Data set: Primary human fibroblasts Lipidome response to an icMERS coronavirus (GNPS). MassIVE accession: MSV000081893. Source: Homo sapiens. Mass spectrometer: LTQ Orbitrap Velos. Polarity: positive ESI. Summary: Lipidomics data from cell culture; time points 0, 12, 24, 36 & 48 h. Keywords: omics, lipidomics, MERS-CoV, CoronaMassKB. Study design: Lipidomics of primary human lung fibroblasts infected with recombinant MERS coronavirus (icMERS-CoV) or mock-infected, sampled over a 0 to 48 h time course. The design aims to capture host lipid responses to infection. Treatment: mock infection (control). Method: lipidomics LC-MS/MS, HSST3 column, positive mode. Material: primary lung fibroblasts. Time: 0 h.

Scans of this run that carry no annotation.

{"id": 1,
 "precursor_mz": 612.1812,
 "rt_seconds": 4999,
 "Mz": [357.0843, 355.0879, 356.0815, 594.8800, 579.2101, 595.6041, 283.1081, 593.6065, 373.1861, 221.1511, 281.1533, 371.2856],
 "relInt": [100, 59, 35, 14, 10, 7, 6, 6, 5, 4, 4, 3]}

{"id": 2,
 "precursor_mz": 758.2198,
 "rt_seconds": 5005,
 "Mz": [184.0726, 299.0607, 149.0443, 359.0273, 281.0501, 415.0350, 355.0683, 225.0419, 341.0167, 221.0832, 344.9743, 239.0935, 167.0547, 285.0083, 429.0870],
 "relInt": [100, 41, 29, 28, 24, 18, 15, 14, 14, 13, 10, 9, 8, 8, 3]}

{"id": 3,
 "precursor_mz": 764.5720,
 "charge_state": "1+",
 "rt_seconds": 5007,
 "Mz": [746.7598, 623.6901, 747.7599, 704.3618, 729.7786, 728.8435, 378.3697, 679.2369, 670.9387, 663.6415, 379.2355, 710.1571, 467.5210, 735.1215, 634.6146, 184.0124, 732.8807, 721.5441],
 "relInt": [100, 73, 70, 32, 29, 23, 22, 21, 20, 18, 17, 17, 17, 14, 13, 13, 12, 12]}

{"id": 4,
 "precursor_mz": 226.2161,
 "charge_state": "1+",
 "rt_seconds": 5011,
 "Mz": [167.1176, 166.0478, 226.2179, 86.0686, 140.9829, 150.1012, 100.0676, 208.1194, 209.1969, 123.0998, 168.0065, 180.2214, 155.1691],
 "relInt": [100, 94, 34, 31, 27, 27, 23, 21, 16, 8, 5, 4, 3]}

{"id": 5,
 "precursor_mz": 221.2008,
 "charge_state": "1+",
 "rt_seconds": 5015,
 "Mz": [221.2003, 160.9260, 165.0543, 179.1059, 175.1109, 151.1218, 192.1619],
 "relInt": [100, 2, 1, 1, 1, 1, 1]}

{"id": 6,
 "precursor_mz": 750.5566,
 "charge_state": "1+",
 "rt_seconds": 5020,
 "Mz": [732.7617, 626.7298, 387.1257, 364.3098, 390.3696, 733.5990, 691.8071, 392.3780, 361.3738, 652.7397, 690.6611, 714.8833, 665.3145, 692.5818, 483.5222, 663.8772, 561.1948, 715.9041],
 "relInt": [100, 44, 43, 36, 36, 31, 22, 21, 20, 19, 17, 16, 14, 12, 10, 10, 9, 9]}

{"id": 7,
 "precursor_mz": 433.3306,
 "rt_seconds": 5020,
 "Mz": [98.9839, 210.9490, 208.9523, 320.9185],
 "relInt": [100, 27, 21, 4]}

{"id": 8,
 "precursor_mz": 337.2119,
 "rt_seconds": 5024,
 "Mz": [319.2952, 277.1734, 309.3524, 301.3691, 320.1883, 279.2078, 278.1945, 249.1588, 252.1902, 209.1298, 263.2220, 281.2182, 137.0324, 295.2969, 221.0564, 293.3023, 291.1412, 179.0717],
 "relInt": [100, 19, 15, 13, 12, 9, 8, 6, 6, 6, 6, 6, 5, 5, 5, 5, 5, 4]}

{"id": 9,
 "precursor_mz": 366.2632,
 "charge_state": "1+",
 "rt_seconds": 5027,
 "Mz": [348.4026, 349.3082, 306.1976, 330.3803, 324.3356, 308.3352, 307.3397, 304.9987, 268.3205, 322.3246, 338.3536, 239.2505, 265.1905, 164.1659, 281.2503, 312.2979, 278.3190, 284.3469],
 "relInt": [100, 52, 45, 21, 16, 14, 13, 10, 9, 9, 9, 8, 6, 6, 5, 5, 5, 5]}

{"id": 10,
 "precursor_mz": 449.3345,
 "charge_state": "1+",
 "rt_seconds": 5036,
 "Mz": [431.4348, 291.2164, 290.2066, 141.1108, 142.1263, 389.3866, 309.2258, 433.1887, 308.2162, 432.3716, 391.3644, 413.3755, 369.3340, 85.0607, 287.2984, 279.2811, 375.4493, 307.1597],
 "relInt": [100, 54, 53, 46, 28, 22, 19, 14, 13, 10, 10, 9, 7, 6, 6, 5, 5, 4]}

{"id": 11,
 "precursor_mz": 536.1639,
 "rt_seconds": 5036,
 "Mz": [299.0605, 281.0500, 415.0348, 149.0442, 476.8683, 359.0269, 167.0547, 344.9746, 223.0625, 221.0832, 503.1052, 417.8551, 341.0162, 239.0937, 326.9643],
 "relInt": [100, 59, 57, 44, 17, 16, 14, 14, 11, 10, 9, 9, 9, 6, 3]}

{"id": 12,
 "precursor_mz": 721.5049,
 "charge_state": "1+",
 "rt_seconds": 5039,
 "Mz": [184.0725, 185.0754, 335.7362, 174.1654, 476.4420, 102.8836, 339.1792, 526.1845, 513.4550, 109.1024, 211.9411, 656.5660, 501.3655],
 "relInt": [100, 8, 6, 6, 6, 6, 6, 6, 6, 5, 5, 5, 5]}
